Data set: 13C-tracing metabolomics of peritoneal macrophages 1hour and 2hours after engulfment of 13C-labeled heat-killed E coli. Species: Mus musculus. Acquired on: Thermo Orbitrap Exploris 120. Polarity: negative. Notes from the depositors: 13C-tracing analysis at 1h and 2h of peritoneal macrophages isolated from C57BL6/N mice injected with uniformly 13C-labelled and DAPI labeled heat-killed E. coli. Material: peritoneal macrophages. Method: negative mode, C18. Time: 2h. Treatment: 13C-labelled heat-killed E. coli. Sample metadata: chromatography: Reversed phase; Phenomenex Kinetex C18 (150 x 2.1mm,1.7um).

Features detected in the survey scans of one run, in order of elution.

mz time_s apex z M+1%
421.006 35 3.3e5 - -
168.043 35 3.2e5 - -
243.968 35 3.1e5 - -
178.884 35 3.1e5 - -
344.998 35 3.0e5 1 19
248.053 35 3.0e5 - -
210.983 35 2.7e5 - -
188.866 35 2.6e5 - -
294.029 35 2.0e5 - -
237.989 35 1.9e5 - -
164.836 35 1.8e5 - -
290.088 35 1.6e5 - -
80.975 35 1.5e5 - -
85.029 35 1.5e5 - -
180.860 35 1.5e5 - -
287.052 35 1.5e5 - -
460.028 35 1.5e5 - -
164.838 35 1.5e5 - -
124.991 35 1.3e5 - -
167.834 35 1.3e5 - -
158.939 35 1.2e5 - -
212.999 35 1.1e5 - -
116.035 35 1.1e5 - -
379.972 35 1.0e5 - -
249.055 35 1.0e5 - -
280.036 35 9.6e4 - -
234.081 35 9.3e4 - -
332.059 35 9.2e4 - -
178.859 35 8.7e4 - -
377.086 35 8.6e4 - -
210.931 35 7.5e4 - -
200.986 35 7.0e4 - -
172.989 35 3.3e5 - -
226.012 35 2.8e5 - -
178.894 35 2.3e5 - -
252.881 35 2.3e5 - -
218.035 35 2.3e5 - -
309.087 35 1.6e5 - -
249.881 35 1.4e5 - -
246.882 35 1.4e5 - -
248.880 35 1.3e5 - -
367.067 35 1.2e5 - -
254.883 35 1.1e5 - -
366.104 35 1.1e5 - -
192.959 35 1.1e5 - -
445.016 35 8.8e4 - -
434.864 35 7.8e4 - -
307.068 35 7.4e4 - -
152.002 35 7.4e4 - -
187.098 35 7.3e4 - -
177.860 35 7.1e4 - -
404.053 35 4.9e5 - -
154.869 35 2.2e5 - -
203.067 35 1.8e5 - -
311.093 35 1.8e5 - -
350.109 35 1.6e5 - -
92.034 35 1.5e5 - -
138.890 35 1.1e5 - -
338.067 35 8.9e4 - -
189.040 35 6.3e5 1 14
218.078 35 3.5e5 - -
161.914 35 1.3e5 - -
250.880 35 1.2e5 - -
426.035 35 1.1e5 - -
492.070 35 1.0e5 - -
272.089 35 6.9e4 - -
161.057 36 4.2e5 - -
239.017 36 2.9e5 - -
303.141 36 2.2e5 - -
302.147 36 1.1e5 - -
171.947 36 1.0e5 - -
188.068 36 8.3e4 - -
232.094 36 6.1e5 - -
202.083 36 4.9e5 - -
133.992 36 4.1e5 - -
166.018 36 4.0e5 - -
201.802 36 3.8e5 - -
245.114 36 3.5e5 - -
214.049 36 3.5e5 - -
274.141 36 2.5e5 - -
157.863 36 2.0e5 - -
273.121 36 1.9e5 - -
107.045 36 1.8e5 - -
193.816 36 1.8e5 - -
259.105 36 1.3e5 - -
219.065 36 1.2e5 - -
235.974 36 9.3e4 - -
216.099 36 6.4e5 - -
243.966 36 6.4e5 - -
74.025 36 4.9e5 - -
150.079 36 4.5e5 - -
246.110 36 4.4e5 - -
189.088 36 4.0e5 - -
135.060 36 3.8e5 - -
219.099 36 3.6e5 - -
156.925 36 3.2e5 - -
76.031 36 2.7e5 - -
159.078 36 2.5e5 - -
242.080 36 1.7e5 - -
232.130 36 1.3e5 - -
189.005 36 1.3e5 - -
113.036 36 1.2e5 - -
106.069 36 1.2e5 - -
202.120 36 1.1e5 - -
274.887 36 1.0e5 - -
255.148 36 7.0e4 - -
203.020 37 5.1e5 - -
183.963 37 3.6e5 - -
91.050 37 2.3e5 - -
96.922 37 2.2e5 - -
259.130 37 2.0e5 - -
212.887 37 1.8e5 - -
328.059 37 1.8e5 - -
152.886 37 1.6e5 - -
130.051 37 1.2e5 - -
216.135 37 1.1e5 - -
72.009 37 8.2e4 - -
346.056 37 5.5e5 - -
213.049 37 5.0e5 - -
297.047 37 4.0e5 - -
191.995 37 3.5e5 - -
156.028 37 2.9e5 - -
219.045 37 2.5e5 - -
83.025 37 2.4e5 - -
172.023 37 2.3e5 - -
122.064 37 2.2e5 - -
244.898 37 2.1e5 - -
258.913 37 1.4e5 - -
312.885 37 7.8e4 - -
101.024 37 6.7e5 - -
178.973 37 5.7e5 - -
161.046 37 5.2e5 - -
186.038 37 4.8e5 - -
164.957 37 4.8e5 - -
401.098 37 4.4e5 - -
143.035 37 3.4e5 - -
170.043 37 2.9e5 - -
157.012 37 2.7e5 - -
227.065 37 2.7e5 - -
206.010 37 2.6e5 - -
254.926 37 2.5e5 - -
260.976 37 2.4e5 - -
200.054 37 2.4e5 - -
324.922 37 2.1e5 - -
246.960 37 2.1e5 - -
131.035 37 1.9e5 - -
406.925 37 1.6e5 - -
338.937 37 1.3e5 - -
377.054 37 1.3e5 - -
98.025 37 1.2e5 - -
459.057 37 1.1e5 - -
238.932 37 1.0e5 - -
306.956 37 9.8e4 - -
200.955 37 9.6e4 - -
186.939 37 8.8e4 - -
326.901 37 8.3e4 - -
232.944 37 7.4e4 - -
266.963 37 6.8e5 - -
334.951 37 6.1e5 - -
416.953 37 5.3e5 - -
120.012 37 5.2e5 - -
282.958 37 5.0e5 - -
268.942 37 4.9e5 - -
526.988 37 4.1e5 - -
188.000 37 4.1e5 - -
252.947 37 3.9e5 - -
580.960 37 3.7e5 - -
213.086 37 3.7e5 - -
350.945 37 3.6e5 - -
202.016 37 3.4e5 - -
350.963 37 3.4e5 - -
483.101 37 3.2e5 - -
282.976 37 2.9e5 - -
364.961 37 2.7e5 - -
484.941 37 2.3e5 - -
268.960 37 2.3e5 - -
432.966 37 2.2e5 - -
198.976 37 2.2e5 - -
239.077 37 2.1e5 - -
565.104 37 2.1e5 - -
514.969 37 2.0e5 - -
446.982 37 1.9e5 - -
336.930 37 1.9e5 - -
336.948 37 1.9e5 - -
320.935 37 1.8e5 - -
184.960 37 1.8e5 - -
492.991 37 1.7e5 - -
500.954 37 1.7e5 - -
633.091 37 1.6e5 - -
488.928 37 1.6e5 - -
418.951 37 1.6e5 - -
686.924 37 1.4e5 - -
700.940 37 1.3e5 - -
582.957 37 1.2e5 - -
254.944 37 1.2e5 - -
528.985 37 1.2e5 - -
130.062 37 1.2e5 - -
223.997 37 1.2e5 - -
177.971 37 1.1e5 - -
320.971 37 1.1e5 - -
149.046 37 1.1e5 - -
402.037 37 1.0e5 - -
200.973 37 9.0e4 - -
320.034 37 8.5e4 - -
198.050 37 8.3e4 - -
432.927 37 7.7e4 - -
255.108 37 7.1e4 - -
672.992 38 5.7e5 - -
444.985 38 5.6e5 - -
512.972 38 5.6e5 - -
715.039 38 5.4e5 - -
634.994 38 4.6e5 - -
498.957 38 4.5e5 - -
594.975 38 4.4e5 - -
494.970 38 4.2e5 - -
154.062 38 4.1e5 - -
769.010 38 3.6e5 - -
171.028 38 3.4e5 - -
676.979 38 2.9e5 - -
662.963 38 2.9e5 - -
783.026 38 2.8e5 - -
560.978 38 2.8e5 - -
608.991 38 2.7e5 - -
649.009 38 2.6e5 - -
402.938 38 2.4e5 - -
509.022 38 2.4e5 - -
160.082 38 2.4e5 - -
628.965 38 2.3e5 - -
427.019 38 2.3e5 - -
432.948 38 2.2e5 - -
495.006 38 2.2e5 - -
566.944 38 2.2e5 - -
410.987 38 2.1e5 - -
446.964 38 2.1e5 - -
754.995 38 2.1e5 - -
642.981 38 2.0e5 - -
514.951 38 2.0e5 - -
690.994 38 1.9e5 - -
648.948 38 1.7e5 - -
744.966 38 1.6e5 - -
574.994 38 1.6e5 - -
724.984 38 1.5e5 - -
610.950 38 1.3e5 - -
656.996 38 1.3e5 - -
596.973 38 1.2e5 - -
115.040 38 1.2e5 - -
528.967 38 1.2e5 - -
644.960 38 1.1e5 - -
850.931 38 1.0e5 - -
778.956 38 1.0e5 - -
500.936 38 1.0e5 - -
740.979 38 1.0e5 - -
212.065 38 1.0e5 - -
610.970 38 9.5e4 - -
806.986 38 8.9e4 - -
768.926 38 8.8e4 - -
730.950 38 8.2e4 - -
577.009 38 7.6e4 - -
634.931 38 7.0e4 - -
582.939 38 6.8e4 - -
233.122 38 6.7e4 - -
470.988 38 6.4e5 - -
552.991 38 6.4e5 1 16
320.997 38 5.8e5 - -
485.003 38 5.7e5 - -
114.056 38 5.6e5 - -
538.975 38 5.4e5 - -
456.972 38 5.4e5 - -
374.969 38 5.0e5 - -
330.964 38 4.6e5 - -
620.978 38 4.5e5 - -
412.967 38 4.2e5 - -
567.006 38 4.0e5 - -
702.981 38 3.8e5 - -
658.976 38 3.6e5 - -
576.973 38 3.1e5 - -
196.059 38 3.0e5 - -
524.959 38 2.9e5 - -
292.966 38 2.8e5 - -
606.963 38 2.6e5 - -
145.098 38 2.1e5 - -
716.997 38 2.0e5 - -
688.965 38 1.8e5 - -
418.933 38 1.6e5 - -
710.968 38 1.6e5 - -
514.931 38 1.3e5 - -
592.947 38 1.3e5 - -
151.118 38 1.3e5 - -
510.944 38 1.1e5 - -
562.957 38 1.1e5 - -
851.013 38 1.1e5 - -
674.950 38 1.0e5 - -
692.952 38 9.6e4 - -
726.943 38 8.8e4 - -
664.960 38 8.6e4 - -
219.106 38 8.5e4 - -
346.050 38 8.5e4 - -
672.908 38 8.2e4 - -
596.934 38 8.0e4 - -
364.940 38 7.9e4 - -
404.935 38 7.5e4 - -
278.950 38 7.1e4 - -
306.981 38 5.7e5 - -
142.975 38 3.6e5 - -
173.104 38 3.0e5 - -
182.043 38 2.9e5 - -
442.956 38 2.4e5 - -
248.960 38 2.4e5 - -
227.101 38 2.3e5 - -
360.953 38 1.7e5 - -
119.073 38 1.7e5 - -
199.070 38 1.4e5 - -
222.050 38 1.0e5 - -
582.918 38 9.6e4 - -
185.043 38 9.5e4 - -
316.948 38 9.5e4 - -
404.958 38 8.4e4 - -
86.025 38 8.3e4 - -
486.937 38 7.2e4 - -
428.941 38 6.8e4 - -
78.919 38 4.5e5 - -
120.032 38 3.6e5 - -
220.083 38 1.1e5 - -
576.952 38 9.2e4 - -
124.002 38 9.2e4 - -
238.994 38 8.9e4 - -
378.956 38 7.5e4 - -
404.917 38 7.2e4 - -
222.098 39 1.2e5 - -
494.949 39 8.6e4 - -
121.016 39 8.5e4 - -
360.990 39 7.9e4 - -
165.077 39 1.7e5 - -
266.088 39 1.2e5 - -
284.991 39 1.2e5 - -
299.006 39 1.1e5 - -
158.939 39 1.1e5 - -
121.088 39 5.4e5 - -
189.076 39 3.4e5 - -
348.065 39 1.5e5 - -
266.062 39 1.5e5 - -
161.022 39 1.1e5 - -
334.050 39 1.1e5 - -
103.040 40 6.5e5 - -
230.047 40 5.6e5 - -
173.093 40 5.5e5 - -
243.062 40 5.3e5 - -
187.109 40 4.3e5 - -
203.092 40 3.8e5 - -
173.009 40 3.5e5 - -
135.031 40 3.1e5 - -
248.054 40 3.1e5 - -
137.036 40 3.1e5 - -
267.099 40 2.8e5 - -
244.130 40 2.8e5 - -
258.146 40 2.6e5 - -
262.070 40 2.5e5 - -
187.098 40 2.5e5 - -
129.019 40 2.5e5 - -
231.135 40 2.3e5 - -
237.088 40 2.1e5 - -
299.123 40 2.0e5 - -
189.097 40 2.0e5 - -
271.080 40 1.9e5 - -
257.064 40 1.8e5 - -
85.029 40 1.7e5 - -
244.167 40 1.6e5 - -
255.096 40 1.6e5 - -
285.107 40 1.5e5 - -
142.998 40 1.4e5 - -
153.061 40 1.4e5 - -
185.082 40 1.4e5 - -
335.061 40 1.4e5 - -
219.015 40 1.2e5 - -
129.056 40 1.1e5 - -
218.103 40 1.0e5 - -
143.071 40 1.0e5 - -
205.035 40 9.2e4 - -
87.045 40 8.7e4 - -
130.944 40 5.9e5 - -
136.107 40 1.8e5 - -
201.124 40 1.7e5 - -
131.083 40 1.4e5 - -
251.104 40 1.2e5 - -
258.182 40 1.2e5 - -
218.111 40 1.0e5 - -
444.084 40 9.1e4 - -
212.090 40 6.4e5 - -
181.072 40 5.4e5 - -
413.003 40 3.5e5 - -
478.975 40 2.3e5 - -
280.078 40 1.6e5 - -
362.081 40 1.4e5 - -
204.095 40 1.3e5 - -
376.097 40 1.0e5 - -
199.078 40 7.7e4 - -
331.000 41 6.2e5 - -
181.009 41 4.5e5 - -
115.921 41 4.4e5 - -
248.997 41 3.9e5 - -
